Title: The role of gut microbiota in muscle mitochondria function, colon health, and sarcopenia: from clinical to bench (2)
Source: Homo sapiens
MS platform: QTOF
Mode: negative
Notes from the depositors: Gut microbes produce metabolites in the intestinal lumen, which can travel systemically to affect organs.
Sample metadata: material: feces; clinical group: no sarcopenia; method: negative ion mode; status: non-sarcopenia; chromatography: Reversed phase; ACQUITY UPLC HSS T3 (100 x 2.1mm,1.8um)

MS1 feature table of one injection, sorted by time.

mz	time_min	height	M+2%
159.066	3.08	8.3e2	-
245.034	3.08	7.4e2	-
535.194	3.08	7.0e2	-
229.099	3.08	6.0e2	-
273.124	3.08	5.6e2	-
530.150	3.08	3.3e2	-
378.097	3.10	5.4e2	-
581.129	3.10	4.8e2	-
233.043	3.11	5.1e2	-
313.878	3.12	1.1e3	-
187.861	3.12	7.8e2	-
315.876	3.12	4.7e2	-
607.111	3.12	2.5e2	-
397.186	3.13	5.4e2	-
529.154	3.15	4.0e2	-
475.087	3.15	3.1e2	-
1036.992	3.15	2.7e2	-
168.887	3.16	8.6e2	-
501.269	3.16	9.5e2	-
122.894	3.16	8.7e2	-
438.127	3.16	5.9e2	-
411.106	3.16	4.9e2	-
375.130	3.16	4.6e2	-
255.087	3.16	3.5e2	-
214.880	3.17	3.1e2	-
283.081	3.18	3.1e2	-
291.990	3.18	3.1e2	-
124.891	3.19	3.3e2	-
220.061	3.20	6.0e2	-
220.846	3.20	3.4e2	-
99.082	3.20	3.0e2	-
99.926	3.21	2.4e2	-
287.104	3.21	6.4e2	-
119.037	3.21	3.9e2	-
203.886	3.21	3.0e2	-
189.858	3.22	5.1e2	-
254.949	3.22	2.7e2	-
254.103	3.23	8.3e2	-
236.056	3.23	7.0e2	-
289.071	3.24	4.2e2	-
348.166	3.24	3.9e2	-
178.834	3.25	7.8e2	-
321.147	3.25	7.1e2	-
223.842	3.25	6.1e2	-
165.913	3.25	4.4e2	-
184.885	3.25	3.8e2	-
231.069	3.26	1.1e3	-
167.037	3.26	5.6e2	-
331.044	3.26	4.1e2	-
213.113	3.26	3.4e2	-
185.083	3.26	3.0e2	-
307.123	3.26	2.7e2	-
181.838	3.27	3.0e2	-
137.061	3.28	5.7e2	-
170.884	3.28	5.6e2	-
158.847	3.28	4.5e2	-
145.862	3.28	4.3e2	-
198.907	3.28	4.0e2	-
217.851	3.28	3.2e2	-
201.113	3.30	6.3e2	-
349.092	3.30	5.0e2	-
393.893	3.30	3.5e2	-
215.092	3.30	3.5e2	-
166.866	3.31	2.6e2	-
143.071	3.31	1.2e3	-
99.926	3.31	3.5e2	-
288.062	3.31	3.3e2	-
529.156	3.32	2.9e2	-
285.929	3.33	3.0e2	-
579.148	3.33	2.8e2	-
137.025	3.35	5.8e2	-
115.077	3.35	4.1e2	-
222.077	3.35	2.9e2	-
287.959	3.35	2.8e2	-
236.018	3.36	6.8e2	-
335.925	3.36	6.1e2	-
303.086	3.36	5.6e2	-
165.019	3.36	5.5e2	-
325.069	3.36	4.4e2	-
309.028	3.36	3.9e2	-
106.043	3.36	1.2e3	-
152.036	3.36	9.4e2	-
377.135	3.36	8.1e2	-
427.951	3.36	7.8e2	-
270.989	3.36	7.5e2	-
233.043	3.36	6.9e2	-
79.056	3.36	6.1e2	-
111.046	3.36	5.8e2	-
317.139	3.36	5.3e2	-
208.999	3.36	5.0e2	-
109.030	3.36	4.2e2	-
337.923	3.36	3.9e2	-
128.051	3.37	5.7e2	-
371.893	3.37	4.7e2	-
190.052	3.37	3.4e2	-
199.098	3.39	5.4e2	-
223.061	3.39	3.5e2	-
430.983	3.40	8.2e2	-
434.978	3.40	6.3e2	-
362.145	3.40	5.3e2	-
